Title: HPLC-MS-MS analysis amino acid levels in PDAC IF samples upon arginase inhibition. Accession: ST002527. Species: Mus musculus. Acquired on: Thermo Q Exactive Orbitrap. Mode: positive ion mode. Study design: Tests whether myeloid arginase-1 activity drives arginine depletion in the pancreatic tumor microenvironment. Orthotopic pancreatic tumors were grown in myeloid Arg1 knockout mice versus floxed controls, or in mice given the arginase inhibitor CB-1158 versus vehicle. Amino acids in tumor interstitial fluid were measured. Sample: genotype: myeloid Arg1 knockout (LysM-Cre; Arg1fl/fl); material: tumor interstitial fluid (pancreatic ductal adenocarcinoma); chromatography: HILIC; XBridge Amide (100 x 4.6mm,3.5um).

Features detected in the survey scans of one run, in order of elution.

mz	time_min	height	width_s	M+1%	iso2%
453.2086	5.63	5.1e5	7	21	-
483.2223	5.63	5.1e5	10	20	-
447.1511	5.63	4.7e5	9	17	-
497.2350	5.63	3.3e5	7	17	-
261.1307	5.63	2.3e5	7	-	-
192.1501	5.63	2.1e5	9	-	-
386.3260	5.63	1.8e5	6	22	-
423.2741	5.63	1.4e5	7	34	-
401.2608	5.63	1.1e5	7	67	-
191.0077	5.63	9.6e4	10	-	-
185.1648	5.63	9.5e4	8	-	-
420.3100	5.63	9.2e4	6	-	-
288.2529	5.63	8.9e4	7	-	-
445.7882	5.63	8.3e4	6	-	-
298.2736	5.63	7.4e4	11	-	-
133.0859	5.63	6.5e4	14	-	-
241.1908	5.63	6.3e4	6	-	-
316.2837	5.63	4.8e4	6	-	-
60.0810	5.63	3.2e4	32	-	-
217.1044	5.65	6.8e5	8	8	-
467.2484	5.65	2.2e5	11	16	-
494.3596	5.65	1.5e5	10	-	-
305.1567	5.65	1.4e5	7	-	-
431.1770	5.65	1.1e5	11	-	-
489.3134	5.65	1.0e5	10	61	-
349.1823	5.65	8.1e4	6	-	-
123.1015	5.65	6.6e4	9	-	-
186.2215	5.65	3.9e4	7	-	-
440.3090	5.65	3.8e4	6	-	-
394.2945	5.68	6.1e5	10	26	-
164.0817	5.68	2.7e5	10	-	-
124.0523	5.70	6.0e5	9	7	-
80.0494	5.70	1.2e5	16	-	-
119.0602	5.70	1.1e5	14	-	-
79.0412	5.70	9.0e4	9	-	-
196.9643	5.70	7.8e4	9	-	-
209.1646	5.70	4.1e4	9	-	-
253.1325	5.72	2.1e5	9	-	-
206.1385	5.72	1.4e5	11	-	-
212.9382	5.72	1.3e5	9	-	-
318.2994	5.72	1.1e5	17	-	-
492.3441	5.72	6.0e4	9	-	-
367.2712	5.72	5.8e4	7	-	-
228.1725	5.72	5.7e4	10	-	-
299.3053	5.72	5.5e4	7	-	-
134.0712	5.72	3.8e4	108	-	-
175.1076	5.72	3.6e4	16	-	-
82.0417	5.72	3.4e4	50	-	-
89.0709	5.72	2.9e4	10	-	-
151.0963	5.75	8.6e5	10	7	-
173.0783	5.75	7.5e5	9	7	-
168.1228	5.75	3.9e5	10	-	-
392.2786	5.75	1.9e5	9	-	-
208.1541	5.75	1.7e5	9	-	-
272.1853	5.75	1.3e5	9	-	-
185.1282	5.75	5.6e4	19	-	-
163.1327	5.75	3.3e4	20	-	-
92.1101	5.75	3.2e4	72	-	-
120.9663	5.77	8.1e5	10	-	-
176.9923	5.77	2.9e5	10	-	-
441.3313	5.77	1.2e5	9	23	-
472.3989	5.77	9.7e4	10	-	-
161.0183	5.77	8.4e4	10	-	-
197.0894	5.77	5.2e4	10	-	-
109.0759	5.77	4.2e4	96	-	-
194.9641	5.77	4.1e4	9	-	-
343.2949	5.80	7.3e5	10	20	-
244.1905	5.80	6.2e5	12	13	-
192.9662	5.80	2.6e5	10	-	-
302.2434	5.80	2.5e5	10	15	-
490.3286	5.80	1.4e5	10	22	-
282.1462	5.80	1.2e5	10	-	-
381.2507	5.80	1.2e5	9	-	-
266.1725	5.80	1.2e5	9	-	-
365.2771	5.80	4.5e4	9	-	-
262.0743	5.80	3.6e4	14	-	-
226.1799	5.82	2.3e5	12	-	-
357.2854	5.82	1.6e5	13	-	-
134.0810	5.82	1.2e5	19	-	-
118.0660	5.82	1.1e5	24	-	-
488.3110	5.82	7.7e4	12	-	-
358.2944	5.82	4.2e4	10	-	-
284.0560	5.82	3.6e4	12	-	-
212.9713	5.82	2.8e4	13	-	-
464.3363	5.85	4.0e5	14	33	-
331.2046	5.85	1.3e5	13	18	-
492.3677	5.85	3.1e4	16	-	-
335.2115	5.87	4.7e4	10	-	-
105.0658	5.87	3.5e4	72	-	-
298.0965	5.89	6.4e5	12	11	4
368.2789	5.89	5.8e5	10	23	-
202.9619	5.89	5.4e4	13	-	-
186.9879	5.89	5.3e4	12	-	-
470.3840	5.89	3.9e4	6	-	-
96.0555	5.89	3.4e4	102	-	-
486.2949	5.89	3.3e4	9	-	-
247.0091	5.89	3.3e4	9	-	-
343.2585	5.92	2.8e5	10	-	-
401.3116	5.92	1.4e5	12	23	-
490.3520	5.92	8.2e4	9	-	-
